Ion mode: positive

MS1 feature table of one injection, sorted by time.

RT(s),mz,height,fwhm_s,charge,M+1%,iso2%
908,649.650,1.4e1,5,-,-,-
908,282.923,1.2e1,5,-,-,-
908,186.985,4.4e1,8,-,-,-
908,101.512,3.7e1,26,-,-,-
908,114.022,2.4e1,14,-,-,-
908,646.651,1.5e1,5,-,-,-
908,518.478,1.3e1,5,-,-,-
909,524.524,3.2e1,6,-,-,-
909,623.627,1.2e1,5,-,-,-
909,115.972,5.6e1,17,-,-,-
909,314.292,3.8e1,5,-,-,-
909,590.578,2.8e1,14,-,-,-
909,498.506,2.3e1,5,-,-,-
909,551.539,2.1e1,4,-,-,-
909,558.521,1.4e1,4,-,-,-
909,612.647,1.0e1,4,-,-,-
910,536.537,2.9e1,5,-,-,-
910,622.646,2.7e1,4,-,-,-
910,543.212,2.6e1,4,-,-,-
910,620.613,1.9e1,5,-,-,-
910,641.152,1.5e1,4,-,-,-
910,285.920,1.2e1,12,-,-,-
910,594.597,2.9e1,6,-,-,-
910,610.626,1.9e1,5,-,-,-
910,630.618,1.5e1,5,-,-,-
910,468.290,1.0e1,8,-,-,-
911,552.566,3.9e1,8,-,-,-
911,536.521,3.7e1,6,-,-,-
911,449.280,2.7e1,10,-,-,-
911,592.584,2.7e1,5,-,-,-
911,554.583,2.2e1,6,-,-,-
911,482.485,2.1e1,5,-,-,-
911,570.491,1.9e1,3,-,-,-
911,547.523,1.4e1,6,-,-,-
911,541.217,4.7e1,11,-,-,-
911,564.569,3.3e1,7,-,-,-
911,110.022,2.4e1,6,-,-,-
911,632.627,2.3e1,8,-,-,-
911,117.966,2.1e1,5,-,-,-
911,302.907,1.4e1,5,-,-,-
911,478.443,1.2e1,5,-,-,-
912,165.996,3.4e1,6,-,-,-
912,576.554,2.9e1,16,-,-,-
912,146.985,2.3e1,8,-,-,-
912,182.199,1.5e1,5,-,-,-
912,647.623,1.3e1,4,-,-,-
912,607.594,1.3e1,3,-,-,-
912,563.545,2.0e1,5,-,-,-
912,579.577,1.5e1,4,-,-,-
912,659.625,1.2e1,3,-,-,-
913,145.963,4.1e1,21,-,-,-
913,498.520,2.2e1,4,-,-,-
913,671.622,1.0e1,6,-,-,-
913,224.000,5.6e1,8,-,-,-
913,543.219,1.8e1,8,-,-,-
913,582.245,1.5e1,8,-,-,-
913,102.510,1.5e1,4,-,-,-
913,656.631,1.1e1,4,-,-,-
914,496.495,2.4e1,7,-,-,-
914,608.615,2.3e1,4,-,-,-
914,547.507,1.2e1,3,-,-,-
915,245.890,4.9e1,4,-,-,-
915,674.673,1.7e1,3,-,-,-
915,645.651,1.2e1,4,-,-,-
915,694.700,1.2e1,4,-,-,-
915,178.999,1.2e1,4,-,-,-
915,589.256,5.7e1,8,1,55,-
915,566.572,4.1e1,13,-,-,-
915,526.543,3.0e1,6,-,-,-
915,467.289,2.3e1,5,-,-,-
915,110.024,2.0e1,10,-,-,-
915,927.258,1.3e1,5,-,-,-
916,548.536,3.4e1,9,-,-,-
916,508.492,3.4e1,11,-,-,-
916,564.558,3.3e1,11,-,-,-
916,576.569,3.1e1,5,-,-,-
916,511.502,1.6e1,4,-,-,-
916,510.511,3.7e1,8,-,-,-
916,604.592,2.9e1,9,-,-,-
916,582.614,2.5e1,5,-,-,-
916,577.561,2.1e1,8,-,-,-
916,494.478,2.1e1,5,-,-,-
916,624.634,2.0e1,5,-,-,-
916,690.678,1.7e1,4,-,-,-
916,621.632,1.7e1,6,-,-,-
916,471.266,1.1e1,5,-,-,-
917,554.574,3.5e1,5,-,-,-
917,146.989,2.8e1,15,-,-,-
917,393.214,2.6e1,4,-,-,-
917,574.547,2.4e1,10,-,-,-
917,286.918,1.7e1,6,-,-,-
917,545.485,8.4e0,4,-,-,-
917,560.519,3.8e1,12,-,-,-
917,245.894,3.5e1,4,-,-,-
917,467.282,2.2e1,5,-,-,-
917,680.714,1.4e1,4,-,-,-
917,559.516,1.3e1,5,-,-,-
918,652.692,1.7e1,3,-,-,-
918,637.661,1.3e1,6,-,-,-
918,592.281,5.7e1,9,-,-,-
